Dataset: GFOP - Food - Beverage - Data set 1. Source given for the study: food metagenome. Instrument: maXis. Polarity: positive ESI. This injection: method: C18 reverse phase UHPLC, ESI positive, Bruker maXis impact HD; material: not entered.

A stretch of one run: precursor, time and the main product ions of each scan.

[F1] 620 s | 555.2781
[123.0431, 1.000]
[137.0594, 0.522]
[179.0693, 0.537]
[181.0850, 0.696]
[193.0845, 0.451]
[195.1019, 0.596]
[197.0818, 0.375]
[209.0810, 0.403]
[237.1100, 0.774]
[251.1282, 0.529]
[295.1543, 0.583]
[309.1330, 0.439]
[309.1690, 0.366]
[311.1497, 0.401]

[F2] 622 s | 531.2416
[123.0446, 0.374]
[123.0802, 0.094]
[137.0597, 0.164]
[181.0853, 0.095]
[193.0847, 0.131]
[197.0805, 0.281]
[209.0803, 0.149]
[211.0976, 0.107]
[237.1095, 0.125]
[255.1209, 0.092]
[271.1212, 0.097]
[295.1520, 0.109]
[528.4468, 0.113]
[529.4620, 1.000]

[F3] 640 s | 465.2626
[123.0438, 0.210]
[181.0858, 0.087]
[193.0851, 0.099]
[198.0918, 0.068]
[209.0785, 0.097]
[210.1056, 0.328]
[211.1124, 0.145]
[212.1185, 0.113]
[254.1546, 0.172]
[303.1502, 0.107]
[407.1945, 0.126]
[408.1954, 0.307]
[463.2989, 0.098]
[465.2669, 1.000]

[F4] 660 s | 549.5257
[95.0883, 0.559]
[109.1024, 0.950]
[111.1177, 0.546]
[123.0438, 0.807]
[123.0823, 0.574]
[123.1180, 0.725]
[137.0977, 0.614]
[151.1506, 0.601]
[193.0862, 0.680]
[197.0810, 0.793]
[209.0808, 0.570]
[251.1277, 0.619]
[531.5151, 1.000]
[547.5068, 0.888]

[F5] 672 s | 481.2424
[91.0568, 0.135]
[123.0430, 0.326]
[123.0830, 0.202]
[181.0847, 0.281]
[193.0861, 0.130]
[224.1207, 0.267]
[225.1264, 0.327]
[226.1341, 0.158]
[235.1326, 0.162]
[237.1115, 0.417]
[251.1279, 0.142]
[293.1385, 0.130]
[374.2264, 0.150]
[479.2825, 1.000]

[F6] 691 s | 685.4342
[123.0430, 0.077]
[137.0582, 0.053]
[193.0847, 0.041]
[195.1003, 0.041]
[197.0800, 0.042]
[209.0815, 0.055]
[237.1121, 0.046]
[311.1497, 0.045]
[323.1498, 0.050]
[325.1631, 0.043]
[329.1598, 0.040]
[341.1604, 0.036]
[381.1936, 0.037]
[685.4356, 1.000]

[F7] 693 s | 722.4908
[439.2048, 0.198]
[495.2674, 0.933]
[496.2717, 0.314]
[497.2744, 0.059]
[551.3292, 1.000]
[552.3331, 0.340]
[607.3920, 0.851]
[608.3959, 0.364]
[609.3973, 0.069]
[663.4527, 0.583]
[664.4568, 0.263]
[665.4595, 0.056]
[685.4360, 0.300]
[686.4397, 0.075]

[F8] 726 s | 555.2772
[123.0437, 0.929]
[179.0696, 0.344]
[181.0848, 0.401]
[195.1015, 0.397]
[197.0799, 0.415]
[209.0820, 0.577]
[221.1153, 0.342]
[237.1115, 1.000]
[251.1264, 0.407]
[267.1217, 0.344]
[295.1168, 0.376]
[295.1540, 0.465]
[311.1497, 0.429]
[553.2780, 0.340]

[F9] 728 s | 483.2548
[123.0437, 0.814]
[137.0601, 0.375]
[179.0703, 0.632]
[181.0849, 0.563]
[193.0845, 0.365]
[195.1023, 0.548]
[197.0819, 0.304]
[209.0812, 0.313]
[223.0967, 0.396]
[237.1129, 1.000]
[295.1541, 0.467]
[351.1806, 0.367]
[481.2757, 0.378]
[483.2556, 0.335]

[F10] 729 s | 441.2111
[123.0433, 1.000]
[137.0600, 0.257]
[163.0742, 0.238]
[179.0719, 0.234]
[181.0852, 0.396]
[193.0865, 0.268]
[195.1017, 0.399]
[197.0805, 0.301]
[209.0819, 0.624]
[223.0948, 0.252]
[235.1313, 0.322]
[237.1122, 0.525]
[251.1287, 0.307]
[295.1555, 0.337]

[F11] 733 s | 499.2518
[123.0432, 1.000]
[137.0589, 0.580]
[179.0710, 0.278]
[181.0857, 0.487]
[193.0868, 0.327]
[195.1006, 0.348]
[197.0809, 0.273]
[209.0801, 0.448]
[223.0959, 0.359]
[235.1315, 0.265]
[237.1122, 0.719]
[251.1265, 0.266]
[253.1064, 0.319]
[295.1522, 0.338]

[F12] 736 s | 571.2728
[123.0440, 1.000]
[137.0589, 0.458]
[179.0688, 0.312]
[181.0851, 0.471]
[193.0859, 0.517]
[197.0795, 0.530]
[209.0809, 0.547]
[221.1167, 0.237]
[223.0965, 0.348]
[237.1128, 0.485]
[251.1269, 0.291]
[267.1238, 0.411]
[327.1432, 0.279]
[329.1599, 0.323]

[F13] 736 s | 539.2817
[123.0431, 1.000]
[177.0891, 0.363]
[181.0842, 0.392]
[195.1015, 0.394]
[197.0795, 0.439]
[209.0801, 0.467]
[237.1106, 0.536]
[251.1279, 0.465]
[279.1215, 0.368]
[282.2822, 0.694]
[293.1376, 0.371]
[295.1193, 0.372]
[295.1519, 0.671]
[537.2610, 0.401]

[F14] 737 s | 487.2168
[123.0439, 1.000]
[137.0587, 0.540]
[181.0853, 0.175]
[197.0803, 0.477]
[209.0803, 0.865]
[210.0840, 0.196]
[211.0976, 0.161]
[221.1177, 0.210]
[223.0961, 0.370]
[237.1126, 0.159]
[255.1208, 0.160]
[267.1223, 0.247]
[283.1171, 0.246]
[295.1520, 0.162]

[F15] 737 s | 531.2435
[123.0434, 1.000]
[137.0585, 0.498]
[179.0690, 0.302]
[181.0868, 0.354]
[193.0867, 0.289]
[197.0809, 0.635]
[209.0793, 0.482]
[211.0960, 0.370]
[237.1127, 0.332]
[255.1231, 0.319]
[267.1249, 0.328]
[271.1182, 0.268]
[283.1164, 0.363]
[529.4532, 0.292]

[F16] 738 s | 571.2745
[123.0435, 1.000]
[137.0578, 0.536]
[181.0858, 0.442]
[193.0850, 0.532]
[195.1009, 0.422]
[197.0799, 0.875]
[209.0813, 0.622]
[223.0961, 0.402]
[237.1115, 0.704]
[267.1217, 0.477]
[295.1183, 0.432]
[295.1534, 0.418]
[323.1466, 0.425]
[329.1565, 0.405]

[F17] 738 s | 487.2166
[123.0430, 0.785]
[137.0595, 0.551]
[179.0710, 0.249]
[181.0839, 0.376]
[193.0869, 0.221]
[197.0805, 0.417]
[207.1031, 0.219]
[209.0804, 1.000]
[223.0950, 0.307]
[237.1149, 0.337]
[267.1232, 0.327]
[271.1176, 0.196]
[283.1160, 0.261]
[297.1323, 0.212]

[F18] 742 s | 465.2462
[123.0435, 0.692]
[163.0754, 0.280]
[179.0692, 0.335]
[193.0854, 0.560]
[209.0800, 0.522]
[221.1172, 0.257]
[223.0951, 0.417]
[235.1319, 0.301]
[237.1120, 1.000]
[277.1472, 0.252]
[295.1165, 0.239]
[295.1543, 0.481]
[463.2324, 0.349]
[463.3013, 0.607]

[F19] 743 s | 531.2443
[123.0433, 1.000]
[137.0594, 0.614]
[179.0697, 0.289]
[181.0874, 0.376]
[195.1009, 0.328]
[197.0808, 0.771]
[209.0815, 0.441]
[211.0944, 0.343]
[237.1133, 0.401]
[251.1257, 0.240]
[255.1232, 0.229]
[267.1233, 0.353]
[271.1180, 0.302]
[529.4528, 0.255]

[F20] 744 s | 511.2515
[123.0435, 1.000]
[137.0600, 0.449]
[179.0695, 0.459]
[181.0836, 0.408]
[193.0864, 0.343]
[195.1013, 0.417]
[197.0795, 0.367]
[209.0814, 0.662]
[223.0967, 0.540]
[237.1116, 0.623]
[251.1283, 0.381]
[267.1219, 0.501]
[509.2551, 0.372]
[511.2495, 0.557]

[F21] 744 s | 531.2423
[123.0436, 1.000]
[137.0593, 0.722]
[181.0868, 0.493]
[193.0862, 0.439]
[195.1024, 0.329]
[197.0797, 0.822]
[209.0788, 0.621]
[211.0952, 0.445]
[237.1113, 0.541]
[255.1230, 0.470]
[267.1226, 0.289]
[271.1168, 0.287]
[529.2665, 0.265]
[529.4601, 0.265]

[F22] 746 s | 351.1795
[123.0422, 0.273]
[179.0702, 0.246]
[193.0852, 0.256]
[209.0809, 0.148]
[223.0962, 0.197]
[235.0960, 0.698]
[235.1328, 0.162]
[237.1109, 0.345]
[291.1216, 0.219]
[293.1389, 1.000]
[295.1524, 0.193]
[349.1675, 0.182]
[349.1973, 0.360]
[351.1778, 0.570]

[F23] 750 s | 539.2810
[123.0432, 1.000]
[181.0850, 0.581]
[193.0834, 0.523]
[195.1015, 0.579]
[197.0815, 0.621]
[209.0804, 0.674]
[221.1172, 0.625]
[237.1113, 0.899]
[251.1269, 0.478]
[267.1229, 0.523]
[279.1237, 0.474]
[282.2821, 0.463]
[295.1533, 0.804]
[537.2627, 0.526]

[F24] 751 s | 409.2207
[123.0436, 0.460]
[179.0705, 0.598]
[179.1069, 0.568]
[181.0835, 0.392]
[193.0865, 0.488]
[209.0796, 0.383]
[221.1166, 0.292]
[223.0960, 0.549]
[237.1103, 1.000]
[291.1579, 0.311]
[351.1769, 0.348]
[407.2072, 0.423]
[407.2354, 0.304]
[409.2206, 0.589]

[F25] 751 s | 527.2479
[123.0436, 0.942]
[137.0591, 0.433]
[181.0841, 0.334]
[193.0855, 0.510]
[197.0807, 0.348]
[207.0995, 0.326]
[209.0805, 1.000]
[211.0956, 0.303]
[237.1112, 0.647]
[251.1257, 0.277]
[265.1070, 0.312]
[267.1208, 0.347]
[283.1154, 0.399]
[325.1633, 0.283]

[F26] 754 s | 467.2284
[123.0439, 1.000]
[179.0690, 0.265]
[181.0859, 0.219]
[191.0710, 0.228]
[193.0861, 0.404]
[209.0802, 0.548]
[223.0970, 0.356]
[235.1354, 0.320]
[237.1127, 0.802]
[251.1269, 0.297]
[265.1063, 0.268]
[267.1216, 0.250]
[295.1531, 0.262]
[465.2396, 0.547]

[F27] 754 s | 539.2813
[123.0432, 0.854]
[137.0590, 0.312]
[181.0852, 0.512]
[193.0853, 0.317]
[195.1019, 0.300]
[209.0805, 0.448]
[223.0975, 0.306]
[237.1124, 1.000]
[251.1269, 0.299]
[282.2806, 0.423]
[283.1173, 0.296]
[295.1165, 0.351]
[295.1536, 0.557]
[537.2597, 0.403]

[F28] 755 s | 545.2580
[123.0436, 1.000]
[137.0593, 0.626]
[181.0851, 0.602]
[193.0855, 0.519]
[197.0803, 0.623]
[209.0807, 0.624]
[211.0954, 0.270]
[223.0969, 0.377]
[237.1111, 0.303]
[251.1261, 0.328]
[253.1065, 0.301]
[267.1215, 0.316]
[271.1171, 0.335]
[283.1186, 0.481]

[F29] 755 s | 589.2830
[123.0436, 1.000]
[137.0587, 0.549]
[181.0850, 0.456]
[195.1021, 0.441]
[197.0806, 0.963]
[223.0958, 0.296]
[237.1119, 0.432]
[251.1289, 0.295]
[253.1069, 0.350]
[255.1220, 0.314]
[271.1186, 0.282]
[311.1484, 0.322]
[329.1588, 0.515]
[587.5466, 0.475]

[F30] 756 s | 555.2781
[123.0434, 1.000]
[137.0583, 0.358]
[179.0697, 0.450]
[181.0855, 0.453]
[193.0859, 0.395]
[195.1023, 0.362]
[197.0783, 0.387]
[209.0796, 0.475]
[237.1112, 0.555]
[251.1285, 0.335]
[267.1234, 0.329]
[295.1165, 0.360]
[295.1530, 0.522]
[311.1487, 0.497]

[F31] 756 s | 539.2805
[123.0430, 1.000]
[181.0851, 0.736]
[193.0847, 0.450]
[195.1015, 0.463]
[197.0814, 0.372]
[209.0808, 0.660]
[223.0974, 0.390]
[237.1118, 0.749]
[253.1077, 0.458]
[282.2805, 0.388]
[295.1191, 0.403]
[295.1523, 0.528]
[537.2571, 0.389]
[539.2822, 0.387]

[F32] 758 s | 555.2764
[123.0437, 0.851]
[137.0576, 0.326]
[179.0686, 0.419]
[181.0862, 0.589]
[193.0845, 0.413]
[195.1015, 0.390]
[197.0811, 0.656]
[209.0793, 0.628]
[237.1116, 1.000]
[251.1283, 0.490]
[253.1074, 0.354]
[267.1207, 0.492]
[295.1518, 0.339]
[311.1496, 0.442]

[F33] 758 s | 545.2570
[123.0437, 1.000]
[137.0588, 0.526]
[181.0836, 0.344]
[195.1015, 0.450]
[197.0805, 0.478]
[209.0816, 0.867]
[211.0963, 0.292]
[223.0952, 0.363]
[237.1095, 0.285]
[267.1208, 0.570]
[271.1161, 0.355]
[283.1176, 0.570]
[295.1555, 0.235]
[543.4300, 0.258]

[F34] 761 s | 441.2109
[123.0430, 1.000]
[137.0596, 0.267]
[179.0688, 0.301]
[181.0851, 0.242]
[193.0863, 0.344]
[195.1011, 0.271]
[197.0811, 0.473]
[209.0801, 0.668]
[235.1323, 0.231]
[237.1117, 0.666]
[251.1276, 0.312]
[267.1223, 0.332]
[283.1180, 0.229]
[295.1533, 0.253]

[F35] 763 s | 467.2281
[123.0442, 0.792]
[137.0582, 0.363]
[179.0693, 0.332]
[181.0848, 0.487]
[193.0854, 0.574]
[207.1026, 0.382]
[209.0808, 0.656]
[221.1167, 0.408]
[223.0964, 0.500]
[235.1327, 0.516]
[237.1115, 1.000]
[267.1250, 0.350]
[279.1242, 0.480]
[465.2434, 0.577]

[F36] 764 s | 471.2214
[123.0444, 1.000]
[137.0595, 0.300]
[179.0695, 0.214]
[181.0860, 0.349]
[193.0853, 0.294]
[195.1021, 0.247]
[197.0822, 0.457]
[207.1021, 0.198]
[209.0815, 0.868]
[223.0971, 0.531]
[237.1130, 0.397]
[251.1277, 0.241]
[267.1226, 0.321]
[471.2238, 0.233]

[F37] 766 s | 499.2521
[123.0432, 1.000]
[137.0588, 0.432]
[177.0909, 0.280]
[179.0706, 0.265]
[181.0858, 0.493]
[193.0867, 0.251]
[195.1020, 0.441]
[197.0798, 0.282]
[209.0807, 0.528]
[223.0963, 0.308]
[237.1121, 0.748]
[253.1053, 0.314]
[267.1236, 0.316]
[295.1545, 0.357]

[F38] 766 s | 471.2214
[123.0431, 0.765]
[137.0588, 0.514]
[179.0691, 0.373]
[181.0846, 0.342]
[193.0847, 0.418]
[197.0795, 0.445]
[209.0804, 1.000]
[221.1166, 0.241]
[223.0951, 0.340]
[237.1103, 0.386]
[267.1221, 0.246]
[281.1379, 0.196]
[283.1155, 0.231]
[469.2426, 0.191]

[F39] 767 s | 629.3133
[123.0432, 1.000]
[137.0604, 0.546]
[181.0856, 0.526]
[195.0999, 0.457]
[197.0799, 0.493]
[209.0809, 0.658]
[211.0983, 0.343]
[237.1115, 0.656]
[251.1260, 0.342]
[253.1064, 0.390]
[255.1231, 0.363]
[311.1488, 0.510]
[323.1495, 0.640]
[329.1583, 0.792]

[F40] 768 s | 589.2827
[123.0441, 0.199]
[137.0590, 0.109]
[181.0855, 0.073]
[195.1006, 0.061]
[197.0805, 0.142]
[209.0811, 0.107]
[211.0966, 0.088]
[237.1134, 0.079]
[251.1280, 0.049]
[253.1049, 0.056]
[271.1171, 0.052]
[295.1549, 0.047]
[329.1598, 0.050]
[587.5484, 1.000]

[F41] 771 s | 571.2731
[123.0435, 1.000]
[137.0588, 0.476]
[179.0701, 0.441]
[181.0860, 0.542]
[193.0865, 0.433]
[195.1017, 0.582]
[197.0808, 0.727]
[209.0802, 0.591]
[237.1121, 0.491]
[255.1237, 0.341]
[295.1538, 0.429]
[311.1505, 0.294]
[325.1611, 0.326]
[329.1581, 0.525]

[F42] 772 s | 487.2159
[123.0437, 0.892]
[137.0588, 0.374]
[165.0546, 0.170]
[181.0848, 0.276]
[193.0854, 0.305]
[195.1006, 0.177]
[197.0804, 0.504]
[209.0806, 1.000]
[223.0964, 0.412]
[237.1122, 0.228]
[255.1224, 0.240]
[267.1243, 0.204]
[283.1154, 0.183]
[297.1318, 0.244]

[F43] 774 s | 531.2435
[123.0435, 1.000]
[137.0587, 0.436]
[179.0707, 0.350]
[181.0861, 0.390]
[193.0874, 0.198]
[195.1013, 0.191]
[197.0807, 0.556]
[209.0809, 0.407]
[237.1123, 0.388]
[251.1270, 0.218]
[255.1223, 0.225]
[271.1189, 0.208]
[529.4183, 0.216]
[529.4602, 0.280]

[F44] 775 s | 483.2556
[121.0633, 0.371]
[123.0430, 1.000]
[137.0587, 0.478]
[179.0712, 0.601]
[181.0854, 0.585]
[193.0854, 0.287]
[195.1007, 0.273]
[197.0799, 0.370]
[209.0810, 0.915]
[223.0955, 0.503]
[237.1112, 0.711]
[251.1253, 0.366]
[295.1529, 0.408]
[481.2418, 0.393]

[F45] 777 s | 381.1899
[121.0649, 0.325]
[123.0434, 0.484]
[179.0692, 0.477]
[193.0861, 0.415]
[195.1012, 0.267]
[209.0813, 1.000]
[223.0949, 0.501]
[235.1306, 0.343]
[237.1131, 0.584]
[251.0915, 0.268]
[321.1321, 0.347]
[323.1482, 0.288]
[379.1760, 0.356]
[381.1880, 0.784]

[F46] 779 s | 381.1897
[121.0640, 0.521]
[123.0441, 0.690]
[179.0678, 0.446]
[179.1071, 0.264]
[193.0859, 0.506]
[195.1012, 0.458]
[209.0806, 1.000]
[223.0953, 0.483]
[235.1326, 0.319]
[237.1115, 0.487]
[321.1330, 0.557]
[323.1482, 0.286]
[379.2081, 0.298]
[381.1875, 0.633]

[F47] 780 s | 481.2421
[123.0438, 1.000]
[137.0590, 0.332]
[177.0893, 0.245]
[179.0681, 0.334]
[181.0854, 0.380]
[193.0859, 0.336]
[195.1012, 0.372]
[209.0823, 0.369]
[235.0955, 0.261]
[237.1123, 0.816]
[251.1267, 0.387]
[277.1445, 0.312]
[295.1522, 0.487]
[479.2202, 0.244]

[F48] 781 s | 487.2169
[123.0432, 0.772]
[137.0587, 0.261]
[165.0528, 0.189]
[179.0691, 0.156]
[181.0856, 0.266]
[193.0846, 0.245]
[197.0800, 0.438]
[209.0808, 1.000]
[223.0967, 0.266]
[237.1123, 0.195]
[253.1089, 0.146]
[255.1216, 0.173]
[267.1231, 0.168]
[283.1194, 0.157]

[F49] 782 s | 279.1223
[161.1021, 0.061]
[165.0941, 0.059]
[167.0727, 0.065]
[191.1064, 0.164]
[193.0851, 0.062]
[205.0856, 0.175]
[221.1165, 0.555]
[222.1213, 0.083]
[223.0999, 0.153]
[233.1185, 0.214]
[277.1063, 0.365]
[277.1441, 0.305]
[277.1786, 0.511]
[279.1226, 1.000]

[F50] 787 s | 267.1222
[81.0713, 0.324]
[123.0806, 0.265]
[123.1206, 0.354]
[125.0952, 0.526]
[148.0918, 0.328]
[177.0889, 0.288]
[179.1078, 0.411]
[186.2238, 1.000]
[193.0876, 0.490]
[209.0794, 0.358]
[221.1161, 0.341]
[237.1140, 0.540]
[265.1012, 0.318]
[267.1253, 0.808]

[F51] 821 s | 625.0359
[393.9725, 0.026]
[455.9892, 0.025]
[475.9958, 0.028]
[477.9903, 0.048]
[540.0071, 0.123]
[558.0171, 0.037]
[622.0289, 1.000]
[623.0323, 0.189]
